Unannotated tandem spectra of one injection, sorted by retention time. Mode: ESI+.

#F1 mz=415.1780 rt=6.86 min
x=85.0378 y=265, x=125.0661 y=250, x=149.0242 y=318, x=190.0537 y=446, x=228.0810 y=704, x=264.1852 y=250,
x=277.7229 y=439, x=299.0491 y=847, x=299.1471 y=250, x=356.0842 y=378, x=374.2097 y=999, x=374.2327 y=272,
x=375.1826 y=363, x=375.2479 y=318

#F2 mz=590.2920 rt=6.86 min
x=97.0570 y=110, x=99.0516 y=113, x=343.1277 y=89, x=357.1337 y=144, x=433.2204 y=79, x=442.2533 y=89,
x=446.1738 y=91, x=492.3383 y=146, x=516.3106 y=166, x=549.1377 y=169, x=549.1573 y=101, x=551.1348 y=156,
x=558.0951 y=84, x=590.2999 y=999

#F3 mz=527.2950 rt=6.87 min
x=152.1074 y=505, x=163.0779 y=999, x=269.1716 y=628, x=270.2092 y=361, x=299.1133 y=412, x=323.0988 y=525,
x=324.9765 y=391, x=329.1649 y=896, x=347.2530 y=536, x=376.6992 y=381, x=407.2752 y=525, x=412.0229 y=628,
x=451.8097 y=618, x=464.2575 y=536

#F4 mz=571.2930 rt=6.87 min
x=163.0790 y=719, x=165.1317 y=404, x=189.0551 y=293, x=305.0994 y=313, x=306.1405 y=343, x=381.1951 y=898,
x=391.2841 y=303, x=445.0554 y=565, x=460.3341 y=444, x=488.5825 y=535, x=509.2981 y=414, x=543.7405 y=404,
x=553.3293 y=323, x=571.2948 y=999

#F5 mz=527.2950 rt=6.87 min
x=124.0846 y=922, x=127.1278 y=492, x=138.0986 y=768, x=179.1490 y=830, x=189.0992 y=522, x=205.0509 y=937,
x=232.8969 y=507, x=245.1391 y=922, x=257.1546 y=522, x=342.2422 y=692, x=369.9663 y=712, x=410.0020 y=707,
x=428.2215 y=507, x=510.2701 y=999

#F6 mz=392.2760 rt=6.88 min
x=71.0511 y=63, x=133.0893 y=81, x=135.1019 y=65, x=140.1107 y=71, x=154.1632 y=59, x=168.1721 y=534,
x=168.1816 y=163, x=212.0554 y=217, x=223.0872 y=102, x=274.2275 y=61, x=351.1584 y=999, x=351.2890 y=69,
x=352.1592 y=126, x=356.2091 y=63

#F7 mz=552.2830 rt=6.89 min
x=125.0950 y=549, x=151.0738 y=796, x=152.0522 y=691, x=227.0904 y=673, x=331.1700 y=549, x=390.2653 y=833,
x=411.0396 y=904, x=411.0777 y=620, x=420.7305 y=620, x=470.0729 y=709, x=470.0859 y=999, x=471.1771 y=815,
x=511.2531 y=638, x=523.2615 y=748

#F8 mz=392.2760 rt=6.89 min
x=81.0754 y=64, x=127.0709 y=60, x=166.0541 y=125, x=168.1784 y=140, x=212.0604 y=226, x=238.1564 y=71,
x=280.1003 y=72, x=312.1992 y=79, x=335.1625 y=82, x=351.1579 y=999, x=351.1739 y=172, x=352.1618 y=220,
x=352.1762 y=63, x=364.3212 y=99

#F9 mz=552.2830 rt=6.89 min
x=100.1127 y=481, x=186.2258 y=345, x=192.1503 y=469, x=287.2055 y=419, x=338.2311 y=382, x=446.2726 y=493,
x=469.0978 y=999, x=470.0874 y=530, x=472.1429 y=333, x=473.3352 y=950, x=493.0698 y=345, x=506.2910 y=345,
x=512.7844 y=382, x=518.3176 y=395

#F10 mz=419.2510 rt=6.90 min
x=95.0920 y=105, x=131.0901 y=45, x=174.0885 y=55, x=193.0730 y=50, x=202.1330 y=45, x=204.0967 y=50,
x=204.1091 y=44, x=245.1456 y=410, x=246.1564 y=41, x=286.1816 y=999, x=287.1748 y=63, x=289.1946 y=91,
x=293.1632 y=46, x=306.2186 y=50

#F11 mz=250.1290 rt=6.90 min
x=79.0527 y=126, x=94.0648 y=117, x=121.0027 y=148, x=121.0994 y=108, x=121.9546 y=121, x=124.1104 y=117,
x=164.0545 y=130, x=176.0573 y=233, x=192.9871 y=112, x=208.1088 y=126, x=222.1216 y=175, x=234.1267 y=161,
x=235.1312 y=720, x=235.1432 y=999

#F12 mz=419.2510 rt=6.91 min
x=174.0982 y=39, x=175.1174 y=36, x=204.1018 y=75, x=206.0488 y=54, x=211.1479 y=36, x=245.1426 y=368,
x=286.1799 y=999, x=286.6870 y=207, x=287.1831 y=47, x=351.1803 y=45, x=379.2202 y=57, x=390.3147 y=36,
x=392.2324 y=104, x=419.2462 y=143

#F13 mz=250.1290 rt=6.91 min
x=79.0568 y=88, x=82.9853 y=91, x=93.0567 y=142, x=97.0660 y=88, x=105.0715 y=85, x=124.0836 y=115,
x=133.0990 y=118, x=142.0731 y=94, x=183.1160 y=100, x=207.0475 y=100, x=220.1139 y=218, x=234.1249 y=260,
x=235.1369 y=999, x=248.1501 y=100

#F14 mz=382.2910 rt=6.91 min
x=107.0546 y=39, x=140.1004 y=36, x=151.0473 y=36, x=168.1415 y=278, x=186.1513 y=36, x=197.1291 y=33,
x=207.1320 y=35, x=235.2174 y=68, x=250.2218 y=41, x=268.2276 y=999, x=269.2270 y=159, x=289.1898 y=43,
x=347.1809 y=121, x=365.3068 y=58

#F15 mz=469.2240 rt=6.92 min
x=97.0690 y=372, x=114.0952 y=372, x=139.0776 y=308, x=140.1072 y=298, x=149.0276 y=999, x=202.0362 y=319,
x=237.1230 y=340, x=252.1030 y=319, x=315.1808 y=361, x=352.2198 y=298, x=371.9980 y=765, x=387.1363 y=425,
x=428.2001 y=840, x=455.2029 y=308

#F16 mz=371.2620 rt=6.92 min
x=142.1311 y=280, x=142.1592 y=999, x=142.1677 y=262, x=194.1918 y=295, x=209.1649 y=532, x=211.1832 y=554,
x=212.1882 y=538, x=229.1847 y=295, x=252.2440 y=324, x=253.1851 y=710, x=290.2189 y=527, x=330.1517 y=278,
x=336.1433 y=283, x=362.1555 y=272

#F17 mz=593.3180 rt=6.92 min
x=289.1880 y=999, x=290.1821 y=39, x=290.1949 y=190, x=291.1962 y=43, x=312.2027 y=70, x=327.1355 y=97,
x=327.1512 y=65, x=336.6915 y=54, x=367.1364 y=76, x=430.7832 y=38, x=485.1746 y=57, x=508.7749 y=42,
x=582.3076 y=50, x=593.3121 y=151

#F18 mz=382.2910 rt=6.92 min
x=112.1137 y=113, x=121.0645 y=54, x=137.0567 y=73, x=151.0787 y=57, x=167.0259 y=77, x=168.1393 y=252,
x=186.1509 y=73, x=218.0363 y=77, x=233.1181 y=57, x=239.0916 y=61, x=250.2237 y=66, x=268.2271 y=999,
x=269.2287 y=201, x=347.1871 y=145

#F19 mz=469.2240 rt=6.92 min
x=67.0144 y=745, x=100.0525 y=538, x=137.1358 y=759, x=149.1334 y=387, x=277.2242 y=773, x=336.7907 y=593,
x=341.1474 y=428, x=361.1154 y=387, x=369.1965 y=483, x=370.1158 y=511, x=409.2316 y=828, x=428.2640 y=938,
x=451.1836 y=566, x=469.2190 y=999

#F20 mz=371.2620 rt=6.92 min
x=142.1199 y=674, x=142.1602 y=764, x=152.1512 y=560, x=180.1340 y=601, x=180.1416 y=561, x=195.1019 y=553,
x=209.1681 y=999, x=211.1758 y=576, x=211.1870 y=560, x=229.1933 y=725, x=255.2050 y=390, x=272.2082 y=658,
x=290.2173 y=520, x=292.2614 y=756

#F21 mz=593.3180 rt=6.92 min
x=149.1080 y=89, x=270.2015 y=68, x=289.1929 y=999, x=290.1920 y=262, x=327.1255 y=53, x=327.1412 y=55,
x=327.1582 y=140, x=385.6998 y=74, x=442.6758 y=49, x=449.7328 y=128, x=545.9979 y=78, x=575.2618 y=99,
x=576.3948 y=55, x=593.3263 y=637

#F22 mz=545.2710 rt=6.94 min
x=114.1023 y=626, x=152.0527 y=677, x=207.0760 y=592, x=215.1085 y=626, x=224.1040 y=609, x=253.2023 y=745,
x=284.0344 y=999, x=298.0805 y=559, x=371.1346 y=694, x=395.7926 y=592, x=487.1874 y=965, x=500.3298 y=694,
x=523.8262 y=660, x=536.2631 y=609

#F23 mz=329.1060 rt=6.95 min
x=98.9662 y=74, x=204.9845 y=60, x=208.0737 y=67, x=209.0936 y=67, x=215.1544 y=58, x=218.1491 y=70,
x=219.1232 y=58, x=222.0644 y=100, x=225.1257 y=60, x=227.1227 y=74, x=237.0613 y=63, x=247.1044 y=70,
x=289.1795 y=259, x=289.1953 y=999

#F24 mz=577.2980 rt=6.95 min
x=205.0552 y=360, x=333.1118 y=999, x=378.2252 y=325, x=390.1283 y=325, x=401.2821 y=511, x=433.0330 y=581,
x=464.2534 y=337, x=465.2781 y=348, x=478.8483 y=313, x=487.0333 y=348, x=514.7198 y=325, x=548.2844 y=541,
x=548.8022 y=615, x=568.3064 y=313

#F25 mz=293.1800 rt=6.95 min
x=91.0506 y=249, x=109.0651 y=262, x=115.0512 y=427, x=119.0899 y=999, x=123.0827 y=291, x=167.0062 y=407,
x=175.1083 y=407, x=181.0597 y=417, x=183.0075 y=271, x=232.1347 y=252, x=244.1197 y=252, x=252.1811 y=262,
x=253.1747 y=504, x=278.2577 y=378

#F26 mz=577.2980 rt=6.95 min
x=193.0666 y=577, x=276.2123 y=983, x=312.9903 y=686, x=393.2071 y=468, x=418.1859 y=577, x=453.2119 y=531,
x=469.5161 y=468, x=506.3718 y=733, x=512.4235 y=780, x=519.8123 y=500, x=547.2883 y=500, x=548.2913 y=640,
x=548.3096 y=484, x=548.7899 y=999

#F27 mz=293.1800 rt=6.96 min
x=71.0892 y=414, x=79.0519 y=621, x=85.0446 y=573, x=91.0550 y=597, x=95.0458 y=317, x=105.0734 y=999,
x=118.0789 y=439, x=123.1158 y=378, x=150.0633 y=366, x=175.0198 y=695, x=190.0070 y=451, x=191.0890 y=378,
x=203.1689 y=731, x=289.9943 y=341

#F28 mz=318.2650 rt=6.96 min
x=102.0973 y=76, x=114.0758 y=78, x=117.0734 y=109, x=154.1080 y=55, x=190.0797 y=78, x=193.1052 y=55,
x=237.0238 y=126, x=237.1482 y=55, x=247.1118 y=52, x=256.2640 y=999, x=257.2688 y=259, x=300.2650 y=183,
x=300.2920 y=94, x=301.2240 y=83

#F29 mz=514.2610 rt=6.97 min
x=101.0584 y=451, x=170.1310 y=780, x=171.1035 y=547, x=287.0827 y=533, x=291.1690 y=438, x=310.1669 y=903,
x=345.1440 y=999, x=374.7573 y=438, x=388.2177 y=506, x=432.9563 y=465, x=439.0698 y=561, x=474.3851 y=438,
x=497.3240 y=848, x=498.3173 y=643

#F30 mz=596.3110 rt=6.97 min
x=205.0307 y=608, x=222.1638 y=770, x=241.1487 y=418, x=340.0857 y=648, x=353.0964 y=405, x=441.2287 y=594,
x=445.1630 y=500, x=473.3278 y=999, x=497.3291 y=418, x=501.2074 y=554, x=507.1436 y=418, x=570.5985 y=392,
x=578.3209 y=516, x=589.2656 y=405

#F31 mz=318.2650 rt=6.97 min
x=70.0700 y=140, x=88.0797 y=98, x=102.0862 y=118, x=102.0916 y=211, x=108.0522 y=127, x=131.0843 y=114,
x=146.1190 y=225, x=255.2039 y=173, x=256.2652 y=999, x=256.2821 y=131, x=257.2827 y=154, x=300.2601 y=175,
x=300.2975 y=209, x=301.2322 y=182

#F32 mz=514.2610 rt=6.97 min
x=137.1018 y=999, x=215.1451 y=323, x=216.1339 y=396, x=231.1403 y=396, x=313.1715 y=323, x=337.1734 y=343,
x=351.2243 y=260, x=368.1423 y=271, x=420.2535 y=531, x=433.1221 y=354, x=456.1850 y=271, x=472.2249 y=291,
x=476.7602 y=312, x=492.7621 y=291

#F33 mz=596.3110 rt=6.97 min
x=112.1193 y=330, x=226.0659 y=273, x=333.2729 y=358, x=343.2626 y=396, x=348.1450 y=556, x=380.2217 y=415,
x=410.1507 y=471, x=441.2932 y=999, x=474.2306 y=443, x=498.3786 y=396, x=541.6252 y=697, x=552.7531 y=368,
x=571.3297 y=745, x=591.6899 y=377

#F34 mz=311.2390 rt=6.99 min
x=83.0883 y=53, x=93.0688 y=43, x=96.0918 y=46, x=100.1129 y=74, x=124.1166 y=43, x=145.0302 y=49,
x=149.1321 y=176, x=166.1568 y=360, x=166.1658 y=427, x=167.1645 y=67, x=177.1352 y=60, x=194.1538 y=999,
x=195.1606 y=130, x=249.3009 y=56

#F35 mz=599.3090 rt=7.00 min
x=59.0232 y=464, x=178.1000 y=464, x=231.1264 y=404, x=233.1236 y=832, x=361.1814 y=749, x=490.1664 y=452,
x=496.5999 y=666, x=512.0675 y=393, x=523.2431 y=547, x=540.3398 y=999, x=556.1268 y=511, x=570.3090 y=595,
x=582.3085 y=500, x=590.8300 y=937

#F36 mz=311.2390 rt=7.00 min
x=79.0516 y=42, x=83.0853 y=45, x=100.1143 y=100, x=111.0803 y=70, x=121.1018 y=87, x=131.0603 y=172,
x=149.1328 y=255, x=166.1597 y=746, x=173.0954 y=49, x=194.1551 y=999, x=195.1606 y=119, x=200.2068 y=43,
x=216.0987 y=70, x=251.1390 y=46

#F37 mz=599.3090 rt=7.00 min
x=89.0626 y=566, x=157.0549 y=717, x=163.1002 y=509, x=169.1058 y=999, x=198.1582 y=528, x=227.1835 y=622,
x=394.1142 y=566, x=437.4055 y=566, x=480.2028 y=886, x=535.1516 y=528, x=563.2001 y=547, x=581.3038 y=585,
x=589.1169 y=641, x=590.3260 y=868

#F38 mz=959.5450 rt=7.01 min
x=172.1382 y=55, x=204.0934 y=125, x=221.1326 y=49, x=324.2688 y=92, x=347.1877 y=49, x=369.1844 y=76,
x=469.0701 y=70, x=603.8092 y=82, x=710.8029 y=49, x=779.8143 y=53, x=784.2366 y=49, x=785.2188 y=45,
x=883.0016 y=49, x=959.5405 y=999

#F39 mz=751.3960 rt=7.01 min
x=132.0246 y=32, x=183.0959 y=38, x=405.2307 y=35, x=521.1873 y=54, x=557.9882 y=47, x=576.1067 y=50,
x=623.8082 y=143, x=637.7433 y=60, x=640.6702 y=44, x=671.3130 y=37, x=692.2646 y=66, x=725.3088 y=51,
x=746.3370 y=37, x=751.4052 y=999

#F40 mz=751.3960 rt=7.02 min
x=245.0854 y=34, x=267.1764 y=43, x=289.2589 y=47, x=390.1858 y=38, x=422.0059 y=36, x=467.0975 y=37,
x=498.7760 y=58, x=511.1634 y=35, x=620.2430 y=45, x=633.2914 y=41, x=681.2175 y=36, x=700.8255 y=37,
x=734.3077 y=37, x=751.4053 y=999

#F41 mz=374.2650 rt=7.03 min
x=70.0728 y=121, x=107.0477 y=85, x=121.1061 y=82, x=139.0380 y=135, x=226.1360 y=138, x=249.0224 y=126,
x=264.1100 y=91, x=274.2110 y=178, x=275.1660 y=88, x=292.2236 y=999, x=292.2352 y=675, x=293.2288 y=247,
x=333.2226 y=212, x=334.2114 y=100

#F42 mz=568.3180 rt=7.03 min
x=275.1245 y=61, x=280.0591 y=89, x=388.3916 y=109, x=405.2254 y=58, x=426.1910 y=101, x=460.2003 y=75,
x=470.3704 y=999, x=470.3911 y=320, x=471.3796 y=480, x=488.3935 y=58, x=550.3258 y=136, x=550.3497 y=106,
x=551.3202 y=74, x=559.2933 y=60

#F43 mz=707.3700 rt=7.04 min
x=133.0869 y=32, x=144.1152 y=33, x=171.1067 y=32, x=199.1150 y=27, x=265.1318 y=54, x=348.1938 y=23,
x=446.2685 y=30, x=536.2523 y=28, x=558.3216 y=25, x=603.1943 y=39, x=621.2194 y=40, x=641.3630 y=24,
x=680.2916 y=24, x=707.3755 y=999

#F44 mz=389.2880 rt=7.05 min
x=92.0606 y=114, x=182.1480 y=203, x=194.9780 y=157, x=207.1527 y=636, x=225.1579 y=439, x=230.1356 y=147,
x=243.2088 y=114, x=253.1452 y=160, x=305.1733 y=135, x=307.2438 y=999, x=308.2257 y=172, x=308.2418 y=161,
x=349.1800 y=157, x=349.2046 y=329

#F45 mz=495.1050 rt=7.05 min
x=180.0704 y=362, x=294.2739 y=536, x=294.2939 y=449, x=297.0944 y=536, x=333.2101 y=565, x=347.2836 y=999,
x=361.2440 y=362, x=376.2027 y=376, x=389.2384 y=434, x=396.1217 y=376, x=419.0467 y=478, x=421.2570 y=376,
x=455.0566 y=434, x=459.2758 y=362

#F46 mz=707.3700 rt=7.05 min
x=233.1390 y=999, x=240.1354 y=384, x=263.1688 y=448, x=375.2125 y=359, x=427.2083 y=551, x=509.2024 y=384,
x=511.8390 y=819, x=513.7516 y=371, x=549.1819 y=359, x=573.9423 y=423, x=591.2756 y=474, x=609.0617 y=359,
x=643.7669 y=359, x=667.2756 y=474

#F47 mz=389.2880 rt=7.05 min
x=193.1196 y=163, x=193.1272 y=120, x=207.0581 y=120, x=225.1624 y=794, x=240.2037 y=165, x=253.1457 y=270,
x=281.1377 y=129, x=307.0727 y=129, x=307.1035 y=120, x=307.2424 y=999, x=308.2385 y=129, x=329.2264 y=120,
x=349.1980 y=425, x=353.2085 y=113

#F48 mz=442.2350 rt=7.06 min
x=240.2329 y=999, x=241.2350 y=88, x=285.2892 y=158, x=360.0112 y=53

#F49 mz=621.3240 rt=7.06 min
x=153.0521 y=255, x=240.2318 y=392, x=360.2545 y=268, x=442.2566 y=467, x=471.1774 y=448, x=476.2016 y=224,
x=477.9373 y=386, x=478.2081 y=280, x=563.2686 y=436, x=576.3849 y=616, x=580.1821 y=286, x=599.8508 y=274,
x=603.4105 y=330, x=621.3212 y=999

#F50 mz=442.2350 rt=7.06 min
x=240.2321 y=999, x=241.2363 y=126, x=241.2481 y=39, x=285.2881 y=183, x=285.2994 y=47, x=286.2917 y=50,
x=360.0107 y=49

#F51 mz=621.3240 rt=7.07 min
x=129.0972 y=84, x=140.0604 y=79, x=207.0737 y=151, x=227.1089 y=99, x=241.2277 y=107, x=292.1272 y=77,
x=347.1321 y=74, x=382.1502 y=107, x=423.2817 y=89, x=442.2560 y=102, x=494.9317 y=136, x=592.3002 y=102,
x=612.3434 y=92, x=621.3329 y=999

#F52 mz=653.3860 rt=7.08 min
x=240.2329 y=999, x=241.2374 y=144, x=285.2882 y=64, x=285.3023 y=40, x=442.2656 y=110, x=442.7602 y=84,
x=599.2366 y=152, x=600.2401 y=31, x=601.2307 y=47, x=644.3008 y=223, x=645.3016 y=79

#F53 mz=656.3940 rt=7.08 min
x=206.0377 y=50, x=206.0518 y=97, x=240.2356 y=212, x=307.2656 y=43, x=307.2753 y=85, x=437.2413 y=42,
x=445.2705 y=999, x=446.2738 y=308, x=446.3040 y=68, x=447.2676 y=47, x=543.2616 y=44, x=589.7083 y=68,
x=613.3331 y=65, x=622.2454 y=42

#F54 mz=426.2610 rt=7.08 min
x=240.2279 y=256, x=240.2376 y=191, x=241.2351 y=999, x=242.2378 y=246, x=243.2421 y=75, x=297.1962 y=45

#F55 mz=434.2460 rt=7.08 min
x=107.0849 y=41, x=213.1822 y=61, x=217.0949 y=46, x=227.1524 y=43, x=233.2057 y=38, x=240.2320 y=999,
x=241.2429 y=60, x=269.1884 y=58, x=269.2016 y=50, x=285.2945 y=52, x=305.9651 y=41, x=350.0902 y=57,
x=393.2039 y=79, x=416.3205 y=74

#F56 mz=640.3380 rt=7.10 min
x=133.0869 y=486, x=252.1195 y=458, x=317.1994 y=943, x=366.2777 y=444, x=492.2287 y=402, x=508.2971 y=389,
x=518.2820 y=430, x=558.1347 y=389, x=589.2427 y=597, x=596.2060 y=430, x=613.2520 y=416, x=623.2877 y=527,
x=623.3299 y=416, x=631.8456 y=999

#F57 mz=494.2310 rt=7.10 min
x=85.0343 y=187, x=94.0793 y=213, x=187.1054 y=187, x=193.0120 y=252, x=265.1139 y=213, x=299.1026 y=355,
x=306.2129 y=284, x=311.1971 y=342, x=315.2103 y=194, x=331.1892 y=226, x=423.2190 y=194, x=454.1967 y=213,
x=477.3107 y=497, x=494.2344 y=999

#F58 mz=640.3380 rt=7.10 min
x=155.0749 y=594, x=214.1106 y=562, x=248.1172 y=791, x=298.9758 y=687, x=319.1854 y=583, x=335.1987 y=853,
x=415.2517 y=624, x=428.1732 y=708, x=527.2784 y=895, x=537.1489 y=999, x=582.3050 y=562, x=590.8212 y=687,
x=603.3312 y=603, x=611.9007 y=729

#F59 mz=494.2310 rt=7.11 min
x=79.0636 y=999, x=112.1114 y=523, x=121.0295 y=453, x=331.1950 y=569, x=354.1797 y=662, x=355.2720 y=755,
x=395.3175 y=674, x=413.1011 y=476, x=448.2255 y=465, x=453.1212 y=453, x=465.2386 y=848, x=467.1613 y=616,
x=468.2063 y=407, x=477.3103 y=755

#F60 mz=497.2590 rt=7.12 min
x=138.0966 y=269, x=200.8737 y=286, x=209.0809 y=295, x=214.0594 y=330, x=255.1380 y=546, x=284.1079 y=260,
x=301.1865 y=269, x=369.2260 y=347, x=381.0834 y=260, x=389.1408 y=443, x=406.1820 y=312, x=410.1313 y=278,
x=429.2024 y=486, x=497.2581 y=999

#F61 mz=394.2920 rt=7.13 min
x=98.1003 y=180, x=99.0807 y=164, x=112.1166 y=154, x=165.1307 y=126, x=251.1343 y=154, x=254.2133 y=210,
x=259.2102 y=93, x=277.2193 y=999, x=278.2242 y=126, x=313.0971 y=115, x=316.2300 y=136, x=376.3132 y=104,
x=376.3222 y=200, x=377.3237 y=95

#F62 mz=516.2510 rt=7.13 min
x=277.1212 y=678, x=295.1891 y=452, x=303.0695 y=678, x=326.1693 y=723, x=354.2066 y=497, x=360.2082 y=437,
x=373.4384 y=482, x=386.2225 y=603, x=387.9527 y=482, x=418.3411 y=452, x=479.2247 y=678, x=487.7365 y=572,
x=507.2779 y=452, x=516.2476 y=999

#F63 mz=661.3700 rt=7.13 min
x=120.9954 y=387, x=151.0747 y=580, x=161.1126 y=516, x=213.1111 y=451, x=239.0583 y=532, x=326.1378 y=387,
x=348.1830 y=999, x=363.1771 y=355, x=541.3129 y=419, x=557.2646 y=612, x=561.1766 y=371, x=568.2670 y=419,
x=579.2137 y=403, x=615.9728 y=403

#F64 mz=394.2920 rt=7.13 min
x=98.1005 y=270, x=100.1100 y=227, x=112.1110 y=86, x=151.0789 y=91, x=163.1552 y=98, x=175.1489 y=126,
x=239.0998 y=164, x=254.2180 y=116, x=259.2161 y=145, x=277.2190 y=999, x=295.2296 y=122, x=312.2540 y=316,
x=313.2763 y=93, x=376.3203 y=269

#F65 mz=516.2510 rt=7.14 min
x=121.0706 y=304, x=221.0791 y=304, x=228.1917 y=421, x=265.1746 y=397, x=292.2373 y=362, x=317.1535 y=304,
x=328.2085 y=304, x=389.1327 y=350, x=389.1422 y=999, x=426.2603 y=315, x=437.1328 y=444, x=487.7587 y=678,
x=487.7749 y=432, x=507.7823 y=362

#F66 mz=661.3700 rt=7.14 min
x=133.0837 y=211, x=134.0405 y=232, x=166.0850 y=130, x=300.1568 y=148, x=375.1874 y=174, x=437.2425 y=116,
x=450.1671 y=192, x=463.1731 y=188, x=491.2668 y=282, x=499.3357 y=179, x=539.9888 y=130, x=542.2022 y=125,
x=643.0206 y=188, x=661.3757 y=999

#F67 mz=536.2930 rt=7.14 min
x=365.1544 y=40, x=456.3586 y=999, x=457.3608 y=263

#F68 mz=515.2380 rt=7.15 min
x=91.0565 y=473, x=261.1393 y=999, x=321.1299 y=432, x=347.1782 y=540, x=370.2383 y=392, x=430.7543 y=419,
x=432.1707 y=702, x=469.2143 y=365, x=484.7802 y=419, x=487.2486 y=594, x=497.1921 y=594, x=498.1911 y=405,
x=506.7864 y=473, x=507.7621 y=770

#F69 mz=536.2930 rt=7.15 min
x=204.1471 y=43, x=297.1623 y=39, x=313.1840 y=32, x=333.6855 y=33, x=338.2263 y=30, x=456.3626 y=999,
x=456.3943 y=50, x=457.3626 y=268, x=506.4196 y=78

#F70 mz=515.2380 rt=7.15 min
x=129.9986 y=428, x=143.0086 y=410, x=177.1153 y=838, x=231.9070 y=535, x=288.8449 y=999, x=310.0352 y=517,
x=325.1480 y=517, x=397.0061 y=446, x=418.3240 y=446, x=434.2536 y=428, x=470.2261 y=535, x=487.2358 y=410,
x=487.7506 y=963, x=506.2666 y=476

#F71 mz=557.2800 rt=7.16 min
x=113.0642 y=999, x=114.0373 y=337, x=119.0892 y=350, x=212.2061 y=637, x=239.1156 y=537, x=253.0787 y=300,
x=257.1376 y=687, x=317.0173 y=312, x=334.1221 y=337, x=349.1300 y=350, x=401.2804 y=337, x=427.0320 y=449,
x=517.3256 y=375, x=528.2643 y=724

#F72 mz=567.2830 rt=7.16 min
x=203.1779 y=115, x=228.1056 y=175, x=261.1923 y=119, x=283.1373 y=119, x=307.6931 y=154, x=405.2112 y=175,
x=412.1642 y=166, x=433.0586 y=294, x=473.2320 y=128, x=497.2802 y=345, x=522.0562 y=132, x=527.7748 y=119,
x=532.6237 y=256, x=567.2822 y=999

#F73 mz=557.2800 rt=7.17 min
x=104.1126 y=603, x=119.0548 y=547, x=202.1382 y=697, x=229.8355 y=528, x=236.1675 y=622, x=391.2750 y=679,
x=450.2399 y=679, x=483.2373 y=999, x=489.2015 y=679, x=521.0513 y=679, x=528.7745 y=999, x=548.7805 y=547,
x=548.8068 y=697, x=551.3040 y=773

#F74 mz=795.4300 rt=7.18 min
x=306.1876 y=29, x=416.1831 y=31, x=481.7162 y=20, x=524.2348 y=18, x=570.8948 y=22, x=580.2944 y=22,
x=636.1553 y=28, x=653.7314 y=21, x=694.6597 y=27, x=732.1508 y=19, x=752.8916 y=19, x=753.8555 y=18,
x=755.2590 y=19, x=795.4323 y=999

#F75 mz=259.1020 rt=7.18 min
x=93.0707 y=415, x=116.0632 y=545, x=129.0694 y=558, x=136.9357 y=895, x=155.0986 y=610, x=157.1085 y=619,
x=161.0561 y=610, x=161.1267 y=821, x=174.1059 y=428, x=174.1365 y=480, x=217.1164 y=415, x=226.0955 y=493,
x=227.1130 y=999, x=230.1036 y=753

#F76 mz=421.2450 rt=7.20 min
x=183.1728 y=48, x=197.0402 y=104, x=240.2323 y=999, x=241.2329 y=192, x=403.2685 y=55

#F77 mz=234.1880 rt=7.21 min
x=106.0653 y=999, x=124.0843 y=167, x=128.0560 y=140, x=128.0644 y=320, x=129.0715 y=185, x=149.1193 y=252,
x=165.0573 y=146, x=188.1199 y=152, x=206.1859 y=174, x=219.0879 y=202, x=219.1092 y=258, x=221.1163 y=219,
x=221.1380 y=578, x=231.0593 y=202

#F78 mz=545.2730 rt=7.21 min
x=101.0657 y=795, x=237.1200 y=662, x=281.1428 y=349, x=313.0816 y=590, x=353.1630 y=409, x=403.2314 y=313,
x=450.3054 y=337, x=487.1855 y=397, x=505.3046 y=795, x=510.2956 y=349, x=516.2794 y=446, x=516.7814 y=686,
x=536.2775 y=506, x=536.3079 y=999

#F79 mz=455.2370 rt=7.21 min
x=138.1324 y=81, x=142.1165 y=91, x=305.1071 y=89, x=369.1066 y=118, x=373.1162 y=111, x=373.1362 y=271,
x=373.1489 y=278, x=374.1474 y=182, x=381.3651 y=130, x=414.1967 y=113, x=419.2148 y=155, x=437.2515 y=999,
x=438.2429 y=93, x=438.2657 y=111

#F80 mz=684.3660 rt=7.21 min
x=95.0902 y=42, x=131.0785 y=52, x=149.0969 y=45, x=221.1460 y=31, x=342.0203 y=34, x=388.1508 y=40,
x=495.3450 y=37, x=496.1247 y=37, x=559.2590 y=67, x=568.9026 y=39, x=596.3132 y=34, x=612.7853 y=46,
x=667.3420 y=31, x=684.3741 y=999

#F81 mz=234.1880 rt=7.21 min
x=80.0500 y=296, x=106.0636 y=800, x=106.0722 y=472, x=120.0856 y=999, x=128.0625 y=327, x=135.0873 y=335,
x=149.1222 y=828, x=160.0402 y=493, x=162.1311 y=631, x=163.1401 y=275, x=163.1476 y=504, x=177.1469 y=483,
x=196.1168 y=326, x=229.8536 y=286

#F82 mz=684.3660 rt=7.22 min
x=99.0464 y=427, x=286.0852 y=314, x=363.1487 y=314, x=380.0811 y=325, x=407.1762 y=371, x=525.2495 y=359,
x=539.1838 y=314, x=583.2256 y=505, x=583.2831 y=281, x=584.3300 y=999, x=626.3703 y=685, x=655.8808 y=337,
x=668.3585 y=292, x=675.3762 y=292

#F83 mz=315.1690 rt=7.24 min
x=105.0697 y=105, x=107.0517 y=165, x=131.0509 y=77, x=132.0643 y=76, x=133.0647 y=282, x=145.0655 y=999,
x=146.0777 y=109, x=157.0600 y=99, x=157.0669 y=177, x=159.0844 y=443, x=173.0949 y=337, x=185.1027 y=80,
x=187.1133 y=132, x=199.1139 y=75

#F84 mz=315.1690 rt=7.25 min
x=91.0557 y=112, x=91.0625 y=117, x=131.0869 y=162, x=133.0642 y=299, x=141.0701 y=113, x=145.0647 y=999,
x=146.0670 y=101, x=157.0630 y=213, x=159.0815 y=351, x=173.0973 y=312, x=185.0975 y=314, x=187.1133 y=150,
x=233.1629 y=95, x=297.1910 y=91

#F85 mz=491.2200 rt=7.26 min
x=131.0557 y=165, x=136.0712 y=188, x=250.9989 y=159, x=280.1097 y=324, x=308.2716 y=228, x=335.6686 y=193,
x=392.2893 y=296, x=406.4442 y=205, x=410.1511 y=165, x=435.1740 y=472, x=445.2259 y=245, x=455.1853 y=165,
x=479.1516 y=176, x=491.2261 y=999

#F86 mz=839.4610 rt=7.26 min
x=280.1287 y=42, x=354.2127 y=29, x=478.2018 y=25, x=512.2909 y=25, x=527.2943 y=35, x=538.6564 y=29,
x=677.9842 y=36, x=691.3594 y=33, x=752.9572 y=40, x=759.8088 y=26, x=790.8438 y=37, x=795.1770 y=36,
x=799.9356 y=29, x=839.4677 y=999

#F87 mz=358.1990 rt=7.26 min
x=71.0883 y=375, x=121.1036 y=352, x=149.0603 y=364, x=152.1151 y=657, x=167.0883 y=504, x=185.1458 y=610,
x=188.0446 y=328, x=205.1286 y=681, x=251.1032 y=375, x=301.1475 y=516, x=340.3011 y=422, x=343.2034 y=481,
x=344.2074 y=317, x=358.2012 y=999

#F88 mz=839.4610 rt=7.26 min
x=353.1686 y=47, x=482.2130 y=58, x=525.1848 y=29, x=589.8243 y=55, x=592.1747 y=38, x=662.3078 y=29,
x=702.3040 y=41, x=716.9217 y=34, x=723.8156 y=37, x=761.3696 y=40, x=810.6933 y=30, x=822.4205 y=31,
x=822.7715 y=42, x=839.4606 y=999

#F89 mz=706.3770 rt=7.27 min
x=217.1068 y=50, x=437.2416 y=52, x=459.2513 y=54, x=499.0555 y=46, x=521.8261 y=54, x=521.8470 y=57,
x=540.2768 y=85, x=541.1561 y=46, x=603.2144 y=74, x=667.0276 y=46, x=684.8792 y=52, x=689.4014 y=70,
x=701.1323 y=55, x=706.3837 y=999

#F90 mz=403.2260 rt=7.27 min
x=149.0593 y=507, x=150.0906 y=926, x=207.1890 y=523, x=214.9068 y=777, x=261.1184 y=793, x=262.1992 y=777,
x=265.1654 y=698, x=321.2220 y=555, x=326.0680 y=824, x=358.2355 y=555, x=373.0879 y=999, x=374.1119 y=666,
x=386.2111 y=919, x=403.2289 y=745

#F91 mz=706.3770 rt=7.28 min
x=175.1316 y=94, x=233.1712 y=165, x=307.1894 y=81, x=344.0357 y=81, x=367.8312 y=104, x=472.1282 y=91,
x=532.3002 y=101, x=573.9942 y=91, x=595.3167 y=101, x=620.3784 y=94, x=641.8347 y=101, x=660.2933 y=84,
x=689.2642 y=97, x=706.3805 y=999

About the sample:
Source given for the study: cover crops
Preparation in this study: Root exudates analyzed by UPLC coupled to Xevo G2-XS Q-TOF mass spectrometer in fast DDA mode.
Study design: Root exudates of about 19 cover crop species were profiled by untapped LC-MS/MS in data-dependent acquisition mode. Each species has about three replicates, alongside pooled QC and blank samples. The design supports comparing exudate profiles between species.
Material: root exudate
Title: CoverCrop RootExudates LCMS/MS DDA
Repository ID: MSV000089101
